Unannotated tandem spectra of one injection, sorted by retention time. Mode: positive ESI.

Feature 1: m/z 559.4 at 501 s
143.0=25 204.4=28 208.2=33 325.9=40 375.2=34 402.8=26 415.2=24 428.8=31 441.1=21 444.9=23 457.3=28 458.8=25 466.9=31 498.8=24 499.7=37 499.8=27 501.8=24 510.4=35 513.3=27 514.4=26 517.0=46 519.8=24 523.3=32 523.8=30 533.3=28 540.8=27 556.4=24 559.4=100

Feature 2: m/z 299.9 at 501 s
128.5=28 134.9=33 149.0=33 158.9=31 186.1=32 194.9=100 212.9=43 230.9=43 232.9=24 236.9=29 238.9=43 240.9=24 248.9=47 250.9=35 253.4=30 258.1=29 262.9=40 267.0=28 270.9=37 271.1=43 272.4=48 277.0=25 278.9=25 280.1=28 281.9=22 295.0=32 298.3=27 300.2=20

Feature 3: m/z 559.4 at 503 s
220.9=20 257.8=16 269.1=12 276.8=16 329.0=17 340.2=17 350.4=26 371.4=15 399.5=17 427.8=21 431.3=19 443.7=15 447.7=18 448.8=18 454.8=18 464.3=14 467.8=15 496.8=28 508.8=14 510.0=19 513.4=19 534.0=14 534.8=16 542.8=14 559.2=15 559.3=26 559.4=100 559.4=19

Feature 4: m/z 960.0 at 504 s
265.0=58 351.3=31 366.0=32 457.4=27 470.3=34 644.8=45 699.7=48 704.7=25 725.9=47 765.6=26 768.6=44 806.7=29 808.6=28 848.1=48 854.7=29 866.7=38 868.6=55 873.5=21 877.7=31 890.7=25 893.6=41 902.6=47 911.0=23 925.6=29 928.6=38 937.0=25 960.0=100 960.0=78

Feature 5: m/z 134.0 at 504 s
132.1=70 134.0=100

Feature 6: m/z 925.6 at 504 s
164.9=14 269.5=14 461.0=25 561.7=23 566.0=16 607.7=16 679.0=13 700.7=19 747.7=23 790.0=14 792.7=13 802.7=16 803.9=19 811.0=16 841.7=13 848.2=19 853.5=18 860.6=18 862.2=16 867.6=19 880.6=17 889.0=20 903.7=20 922.0=100 923.0=17 923.5=16 924.0=21 925.6=14

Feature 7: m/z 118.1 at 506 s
97.5=54 118.1=100

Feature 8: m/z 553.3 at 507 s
117.1=51 205.1=45 221.2=35 270.3=45 350.9=34 358.8=30 385.3=48 390.9=57 400.8=29 412.8=27 424.8=36 432.9=33 448.8=32 467.8=36 472.8=36 496.8=42 499.8=33 506.8=27 507.0=43 509.8=35 528.0=36 541.9=27 546.7=41 549.3=37 550.5=34 551.4=66 551.5=38 553.3=100

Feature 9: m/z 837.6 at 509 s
248.9=19 311.2=18 356.4=43 443.8=15 473.3=27 548.8=13 560.8=15 561.2=20 572.8=20 590.7=20 601.8=25 622.7=17 638.7=30 658.8=21 670.7=24 695.3=22 708.5=22 711.7=14 721.5=27 736.8=21 738.0=28 746.1=21 764.7=16 772.7=26 777.7=12 794.5=16 834.3=16 837.6=100

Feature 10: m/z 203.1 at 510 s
101.9=33 118.9=40 137.4=37 139.0=49 145.0=51 152.0=26 154.0=48 158.0=39 160.9=52 161.1=47 162.0=33 163.6=51 164.0=55 166.9=44 169.1=45 170.5=47 172.1=44 172.9=17 183.0=37 183.0=48 184.0=48 187.5=62 189.0=50 194.0=36 194.1=100 194.6=58 200.1=46 201.0=47

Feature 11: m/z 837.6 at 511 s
191.0=7 248.0=23 320.1=16 351.9=24 542.7=40 592.0=6 599.1=39 623.4=43 625.5=6 649.7=17 666.7=30 670.0=48 682.6=44 694.7=35 710.4=13 716.7=55 734.7=37 735.1=60 735.2=44 752.7=44 754.2=17 771.7=37 789.0=40 789.5=40 811.6=44 837.5=51 837.6=100

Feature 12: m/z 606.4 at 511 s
205.2=39 214.9=78 241.9=25 243.1=6 297.9=33 364.8=46 417.4=56 418.9=48 497.8=34 503.1=34 513.8=22 520.8=52 522.8=30 524.9=41 526.8=62 564.8=28 566.8=49 570.8=15 575.3=43 603.4=100 603.5=61 604.3=15 604.4=43 604.5=11 604.5=10 606.4=47 606.4=56

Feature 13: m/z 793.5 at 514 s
441.2=23 442.4=3 477.8=24 520.6=34 537.5=21 578.3=11 598.7=14 638.7=25 642.1=26 679.7=28 683.8=30 684.8=17 695.7=30 696.7=13 710.7=22 714.7=26 726.7=20 726.7=26 728.8=25 746.7=24 753.1=23 776.0=15 778.0=18 779.8=11 791.4=20 791.9=7 793.5=13 793.5=100

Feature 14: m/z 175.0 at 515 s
132.0=16 134.5=47 135.1=42 138.0=57 138.9=75 145.0=42 145.1=100 150.0=36 154.5=38 157.0=45 158.0=42 158.0=46 158.1=40 158.6=57 171.0=46 173.4=29 175.0=44 175.1=41

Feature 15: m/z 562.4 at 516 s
188.6=33 299.3=24 340.9=18 349.6=21 395.9=22 402.8=28 402.9=15 422.8=46 438.8=21 446.8=23 464.9=28 468.3=17 481.0=32 483.1=25 488.9=24 496.3=36 499.8=19 503.3=15 520.3=21 532.4=20 534.2=22 534.8=18 540.9=38 559.4=100 559.5=20 560.4=46 562.4=40 562.4=21

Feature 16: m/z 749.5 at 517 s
238.1=37 300.9=34 376.2=25 459.4=26 480.9=25 489.8=29 518.6=40 542.7=38 554.8=26 562.8=27 566.3=32 617.7=26 637.8=29 645.3=23 669.8=23 670.7=23 672.8=25 678.7=25 681.4=23 684.7=31 697.7=27 705.1=23 711.3=25 711.9=23 718.0=21 729.1=30 749.5=100 749.7=22

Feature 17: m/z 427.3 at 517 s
136.9=31 220.2=43 234.9=35 263.3=43 275.2=26 288.9=29 291.1=37 327.2=33 335.6=50 340.9=24 342.8=32 350.9=29 353.1=43 353.1=49 359.5=43 361.2=39 362.9=26 364.9=36 367.4=45 376.9=29 382.8=32 383.8=46 387.1=46 391.9=49 407.4=39 425.3=40 425.3=35 427.3=100

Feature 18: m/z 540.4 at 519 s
129.1=28 248.8=30 256.5=35 279.3=25 285.2=28 322.9=29 327.2=31 360.4=25 368.8=29 386.5=36 395.0=25 426.8=30 440.8=33 446.0=25 454.0=25 460.8=33 475.0=35 484.3=30 497.1=35 498.5=28 510.5=31 529.9=40 537.9=27 538.3=65 538.4=33 538.5=27 540.3=34 540.4=100

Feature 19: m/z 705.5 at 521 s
193.1=14 310.9=15 349.3=11 352.9=11 378.7=18 426.8=7 523.8=16 564.8=15 569.1=15 570.3=12 580.7=11 590.1=13 593.1=15 595.8=10 597.7=21 605.0=15 643.2=13 658.8=9 660.8=12 662.9=23 689.4=19 690.7=11 701.6=11 703.5=7 703.9=11 705.1=11 705.5=100 705.6=15

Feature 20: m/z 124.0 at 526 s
100.5=11 106.0=27 107.1=41 108.7=9 111.1=18 111.1=15 122.1=100 124.1=18

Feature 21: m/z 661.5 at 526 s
227.0=20 378.8=12 388.1=13 400.0=22 464.8=20 509.8=22 516.7=19 524.8=13 548.7=16 554.8=19 568.8=16 575.4=16 595.8=18 616.8=12 617.7=23 618.8=28 619.9=12 621.4=15 621.8=22 626.8=19 629.5=23 641.3=22 642.7=12 658.4=25 659.1=18 659.3=19 661.4=100 661.5=19

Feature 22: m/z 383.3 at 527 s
108.0=22 128.1=18 186.9=20 188.3=20 261.4=19 272.8=19 279.9=19 280.2=18 286.3=18 293.9=18 295.2=23 299.2=18 302.2=20 313.2=83 314.2=31 314.9=19 328.9=19 331.2=100 332.2=21 332.2=20 332.5=21 342.8=22 359.2=19 359.4=21 380.4=24 381.3=19 383.3=45 383.3=38

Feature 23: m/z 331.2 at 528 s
100.3=41 148.9=42 186.0=60 212.5=50 221.2=50 232.9=40 238.8=50 247.1=51 260.9=54 265.0=40 271.4=53 290.2=52 291.4=53 291.6=42 295.2=44 296.6=60 298.4=56 298.9=61 311.6=93 313.2=42 313.2=60 317.2=55 320.1=52 321.2=47 321.9=46 322.8=50 326.9=51 331.2=100

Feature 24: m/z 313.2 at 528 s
155.1=24 184.9=13 186.9=14 197.1=19 211.1=22 211.4=23 221.9=30 224.0=29 241.1=23 246.1=19 249.9=17 254.2=17 257.2=19 258.9=16 272.1=21 290.1=27 290.9=19 294.9=18 295.2=59 296.2=16 299.9=28 302.0=16 306.9=20 311.1=13 311.1=10 313.0=16 313.2=10 313.2=100

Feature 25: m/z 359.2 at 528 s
109.8=64 186.1=32 197.1=45 209.1=38 220.9=43 258.2=44 258.2=36 263.1=46 264.0=42 268.9=38 295.2=33 297.2=37 303.2=47 312.1=35 313.2=100 314.2=42 319.4=37 320.9=36 325.1=45 329.9=53 330.0=33 331.2=92 335.2=35 336.9=44 339.4=50 341.3=37 356.3=70 357.1=38

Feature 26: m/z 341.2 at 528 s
98.2=49 109.1=45 123.1=41 166.8=45 184.9=49 213.9=56 221.9=58 253.1=43 257.3=74 272.2=49 276.7=59 287.4=46 294.0=50 294.7=38 294.9=58 295.2=75 296.2=41 297.2=92 308.2=48 313.2=50 314.3=61 323.3=46 329.1=40 331.2=100 332.2=46 334.1=59 338.2=38 339.3=74

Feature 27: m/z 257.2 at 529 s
103.1=19 117.1=24 121.1=39 127.1=18 131.1=19 134.9=23 135.9=21 139.1=20 152.9=17 157.1=21 187.2=32 189.0=20 197.2=18 199.1=22 201.2=28 205.1=22 205.6=25 211.7=21 213.0=23 214.1=19 219.5=27 223.1=23 225.9=17 232.9=19 250.9=25 254.0=18 257.1=18 257.2=100

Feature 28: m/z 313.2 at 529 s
136.2=48 141.2=55 158.9=49 165.9=50 169.7=72 171.0=48 194.9=45 229.1=61 230.9=63 250.9=59 251.0=74 251.8=100 254.1=48 255.9=56 256.1=51 257.1=67 257.4=83 261.1=49 262.1=51 272.1=52 273.6=48 290.1=63 290.2=74 299.6=59 311.5=63 313.0=46 313.2=72 313.4=51

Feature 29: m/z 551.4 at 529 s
120.3=27 210.9=25 226.9=23 272.1=30 274.4=37 275.0=31 294.4=35 302.0=25 313.1=33 313.2=57 314.2=25 320.1=35 331.2=100 389.0=36 392.2=39 398.8=28 414.4=28 417.0=26 422.2=33 422.4=39 422.8=39 447.3=27 472.7=26 480.9=26 496.8=25 551.1=31 551.4=25 551.4=29

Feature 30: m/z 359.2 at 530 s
124.3=20 162.9=25 177.6=32 186.9=28 212.9=26 220.1=27 225.6=22 237.1=33 266.3=30 281.6=21 295.2=17 297.2=20 297.2=39 298.9=16 306.0=26 308.9=23 313.3=22 321.4=26 321.9=34 322.2=27 328.9=27 331.2=100 332.0=27 333.3=18 334.3=20 334.4=20 336.8=26 340.4=19

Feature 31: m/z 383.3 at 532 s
158.9=32 176.9=28 244.2=36 273.9=29 290.9=24 296.2=24 296.9=23 301.9=31 302.6=26 306.0=33 313.2=100 314.2=28 321.2=28 329.4=27 331.2=70 331.2=23 332.0=25 332.2=30 340.9=26 353.6=29 360.2=26 361.6=33 363.2=29 365.2=31 371.2=28 375.6=28 383.3=43 383.3=28

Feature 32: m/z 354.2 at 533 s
135.1=48 139.0=32 215.9=34 218.9=37 240.2=35 249.9=23 282.9=27 288.9=39 288.9=73 291.2=44 294.2=27 297.9=35 303.2=31 307.9=30 308.9=44 313.2=100 314.1=35 314.9=29 315.2=26 322.4=25 331.3=32 332.2=35 332.3=46 336.2=25 345.2=32 346.7=34 354.3=29 354.3=54

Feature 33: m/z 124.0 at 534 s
104.0=34 105.0=35 106.1=32 106.1=34 107.1=44 122.1=100 124.0=27

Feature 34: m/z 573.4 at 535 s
267.2=5 292.9=15 306.9=16 315.2=19 322.9=16 338.9=12 368.9=15 382.8=13 390.1=16 400.0=22 422.2=8 436.8=26 462.8=15 463.8=6 485.4=13 500.0=12 502.1=12 502.5=14 503.8=13 506.8=5 508.8=8 514.8=13 529.8=5 530.8=15 535.2=12 536.2=17 568.8=15 573.4=100

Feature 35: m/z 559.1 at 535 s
297.0=26 330.9=29 401.8=27 411.2=18 414.8=29 422.9=29 422.9=24 424.9=19 438.8=19 442.7=35 468.8=25 476.8=21 479.2=18 480.1=23 488.8=21 495.8=35 511.8=19 512.9=21 513.1=23 514.8=25 517.3=19 525.3=25 557.4=19 559.1=100 559.2=20 559.3=31 559.4=70 559.4=21

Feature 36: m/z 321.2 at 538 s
127.8=33 129.2=51 133.0=74 143.0=66 149.1=51 157.1=55 163.1=50 171.1=32 177.2=46 191.0=58 198.9=36 239.2=55 241.9=58 247.2=49 250.1=53 252.4=45 256.1=61 270.9=59 278.9=41 283.3=55 288.3=36 294.1=67 305.1=47 307.6=33 308.3=57 308.9=61 319.7=70 321.2=100

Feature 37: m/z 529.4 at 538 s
153.0=37 202.9=39 284.9=19 288.9=27 321.2=52 336.2=27 357.2=32 365.1=38 370.6=22 385.3=33 393.9=39 395.2=33 415.5=44 421.2=23 443.2=18 449.2=29 463.2=32 472.0=47 486.8=31 501.8=40 509.4=32 510.8=37 518.9=50 526.3=23 527.3=40 527.4=39 529.4=100 529.6=18

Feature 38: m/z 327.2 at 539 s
117.7=11 121.6=11 183.2=10 203.6=14 227.1=15 228.2=11 243.8=11 245.9=18 263.9=16 265.2=13 267.3=16 268.3=11 268.9=19 268.9=24 269.9=13 283.3=14 285.3=14 298.0=24 299.6=15 303.3=16 306.0=15 307.1=14 307.4=19 309.4=16 309.9=19 311.9=12 325.3=20 327.2=100

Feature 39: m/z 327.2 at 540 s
149.1=18 155.2=20 184.0=19 199.6=21 222.9=20 227.1=17 235.9=20 261.9=20 263.9=19 265.2=17 270.1=20 271.0=28 272.6=24 275.1=18 275.4=22 285.1=26 285.3=32 292.9=17 294.9=25 299.4=23 300.4=18 313.2=20 316.6=27 317.1=20 322.0=18 325.2=20 327.2=100 327.3=19

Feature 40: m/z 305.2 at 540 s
119.1=55 119.4=62 121.0=82 135.8=62 179.1=88 191.2=53 202.9=42 209.1=47 212.2=45 225.9=67 228.9=76 245.9=53 247.9=62 255.4=82 264.9=88 273.2=56 281.9=58 285.1=82 285.3=71 286.1=58 294.1=100 303.2=53 303.2=70 305.2=62 305.2=59 305.3=53 305.3=49 305.3=64

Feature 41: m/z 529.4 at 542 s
210.9=27 234.6=36 245.2=30 253.0=29 269.9=37 283.3=35 299.1=27 348.9=40 389.8=24 394.8=26 397.4=27 408.8=31 433.5=25 435.3=34 441.5=31 443.8=23 454.8=35 462.6=46 473.3=25 475.2=25 475.4=25 484.9=37 491.0=46 499.8=28 526.4=28 526.4=33 529.4=100 529.5=28

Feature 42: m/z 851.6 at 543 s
150.1=39 242.9=34 300.9=28 431.8=20 544.1=27 551.8=28 602.7=28 605.1=33 628.7=28 671.3=42 719.1=20 720.7=18 725.2=50 744.7=24 751.8=28 777.1=38 780.5=24 787.6=37 788.7=20 793.7=23 798.6=23 806.7=29 813.9=16 840.2=17 851.6=100 851.6=23 851.7=24 851.9=23

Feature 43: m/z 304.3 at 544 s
117.0=22 212.2=24 215.0=25 227.5=39 227.9=26 243.9=34 247.9=22 254.1=29 263.9=44 281.7=5 282.9=46 288.1=12 302.2=26 304.3=100

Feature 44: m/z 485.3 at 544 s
191.4=25 283.9=27 302.9=19 317.3=21 325.7=29 342.5=19 350.9=23 351.8=27 357.2=20 381.8=23 383.2=25 386.5=35 391.4=24 392.9=16 402.8=20 414.8=21 418.9=29 419.2=16 424.2=16 426.8=25 429.0=21 433.0=35 440.8=16 443.3=21 465.2=22 482.8=19 485.1=21 485.3=100

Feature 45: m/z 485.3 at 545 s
129.1=36 259.8=39 260.9=29 342.2=37 366.2=34 366.2=39 372.2=29 374.8=35 383.2=33 384.3=33 389.9=30 400.2=43 403.2=31 415.3=29 420.8=48 422.8=36 426.3=39 437.2=40 442.2=32 444.3=29 446.9=30 455.3=43 461.3=34 468.8=38 482.8=38 485.2=46 485.3=100 485.4=40

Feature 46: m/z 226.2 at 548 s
98.0=31 117.0=23 128.7=23 135.9=24 144.0=53 162.1=30 173.9=27 180.1=25 180.6=31 185.1=34 185.4=28 189.5=45 194.1=30 194.6=31 199.5=30 201.7=38 202.0=25 203.0=33 203.1=28 203.7=28 204.9=25 205.5=33 208.7=31 210.0=34 212.1=100 213.2=31 221.1=30 226.2=26

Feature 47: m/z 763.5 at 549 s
238.9=32 291.3=25 479.3=27 518.8=30 528.3=36 610.7=20 616.2=38 639.2=37 647.1=22 654.7=15 661.7=28 671.7=25 677.2=23 680.2=18 693.8=28 697.0=23 702.7=22 719.4=19 747.0=27 759.4=20 760.6=36 760.7=32 761.5=22 761.6=23 761.9=20 763.4=23 763.5=100 763.6=28

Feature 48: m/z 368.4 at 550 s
165.1=39 172.0=38 173.5=36 199.5=26 203.0=38 223.1=31 231.1=25 237.1=29 280.7=35 294.9=22 299.2=33 301.2=27 312.7=36 314.1=30 314.6=35 319.9=38 321.2=24 325.8=36 327.0=31 327.1=27 336.3=32 345.9=34 359.2=25 360.9=25 361.3=32 366.2=30 368.2=54 368.4=100

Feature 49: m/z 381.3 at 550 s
97.0=31 171.1=25 245.2=33 262.9=23 274.5=24 282.3=25 295.2=29 308.3=27 310.0=26 312.9=26 313.2=36 313.2=34 313.8=27 314.2=26 315.9=24 320.9=29 323.2=24 331.2=41 336.5=24 338.6=23 339.2=23 359.2=25 360.3=24 364.3=27 373.3=32 376.9=25 379.2=23 381.3=100

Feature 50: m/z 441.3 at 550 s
141.0=31 230.4=38 230.9=30 238.9=23 282.9=27 294.0=37 302.1=28 341.2=24 342.2=31 345.1=22 356.2=40 359.2=25 362.2=37 371.2=22 373.7=25 377.9=25 381.3=28 383.8=34 387.2=33 399.3=31 399.3=44 404.8=28 412.9=34 420.8=28 435.2=26 435.4=25 441.3=31 441.3=100

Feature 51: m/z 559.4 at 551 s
237.1=51 285.2=43 313.3=26 341.2=31 364.3=67 396.3=56 397.6=80 408.2=54 416.8=39 448.8=53 461.1=60 469.2=63 471.8=40 478.2=51 481.3=84 483.8=46 490.8=57 495.9=54 501.8=46 502.8=61 530.8=57 557.4=57 559.1=51 559.1=100 559.4=61 559.4=46 559.4=56 559.5=66

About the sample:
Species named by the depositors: Montastraea annularis
Instrument: maXis
This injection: method: maXis
Project: M annularis microbial community isolates
Repository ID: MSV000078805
